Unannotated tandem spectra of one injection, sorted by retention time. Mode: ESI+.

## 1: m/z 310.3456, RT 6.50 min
(310.3471,999) (85.1018,133) (112.1213,127) (97.1027,124) (188.9130,120) (308.3463,102) (284.2938,98) (125.1365,95) (101.0802,89) (213.1713,89)

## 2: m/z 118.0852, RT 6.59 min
(118.0855,999) (107.5133,114) (100.0356,59)

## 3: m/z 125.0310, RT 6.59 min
(125.0306,999) (104.0295,527)

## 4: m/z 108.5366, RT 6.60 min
(99.0181,999) (89.9501,779) (98.0138,753) (93.8626,688)

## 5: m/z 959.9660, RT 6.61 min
(959.9649,999) (664.0626,348) (782.5098,329) (818.3687,329) (354.1347,322) (912.9052,303) (256.8378,297) (619.2960,297) (300.9622,290) (690.0546,284) (419.1786,251) (687.6962,245) (913.8364,245) (592.9370,219)

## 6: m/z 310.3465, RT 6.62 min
(310.3475,999) (163.0133,405) (161.0950,378) (209.1126,371) (295.7531,371) (304.1677,364) (181.0105,351) (209.0638,310) (286.9142,277) (164.9761,257) (185.9273,243) (270.1121,230) (293.1980,230)

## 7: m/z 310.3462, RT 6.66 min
(310.3477,999) (237.1492,294) (288.9314,208) (294.9468,196) (202.0073,184) (232.8735,175) (209.1184,171) (245.9669,151) (295.3328,143) (295.7942,143) (173.1985,37)

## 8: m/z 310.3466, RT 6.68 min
(310.3471,999) (187.2361,184) (299.8663,176) (181.0826,122) (248.0070,105) (209.1212,79) (213.7810,60) (269.3120,55)

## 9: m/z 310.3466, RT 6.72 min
(310.3467,999) (194.8748,119) (260.9256,116) (212.9768,99) (208.9862,95) (209.0350,95) (291.1829,95) (167.1819,80)

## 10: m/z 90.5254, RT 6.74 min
(88.0228,999) (88.5228,806) (90.5279,710) (82.5356,626) (79.0177,602) (88.3620,217)

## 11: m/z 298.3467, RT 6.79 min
(298.3474,999) (83.0240,79) (87.0421,66) (97.0968,58) (123.1140,58) (80.9485,56) (155.9541,53) (257.2555,49) (173.1254,47) (282.2595,46) (255.2157,44) (259.1626,43) (295.0529,41) (257.1535,32)

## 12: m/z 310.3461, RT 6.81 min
(310.3472,999) (260.1234,41) (270.3093,34) (299.7151,31) (157.1430,30) (227.1452,30) (269.1948,29) (201.8491,27) (301.7733,27) (253.1459,25) (211.0634,24) (238.9896,23) (258.8617,23) (168.1627,23)

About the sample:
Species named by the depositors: Homo sapiens
Acquired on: maXis
Preparation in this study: Products extracted in 50:50 ethanol/water, dried, resuspended with internal standards (fluconazole, amitriptyline); UPLC C18 column, maXis Q-TOF, positive ESI, data-dependent MS/MS, m/z 80-2000.
This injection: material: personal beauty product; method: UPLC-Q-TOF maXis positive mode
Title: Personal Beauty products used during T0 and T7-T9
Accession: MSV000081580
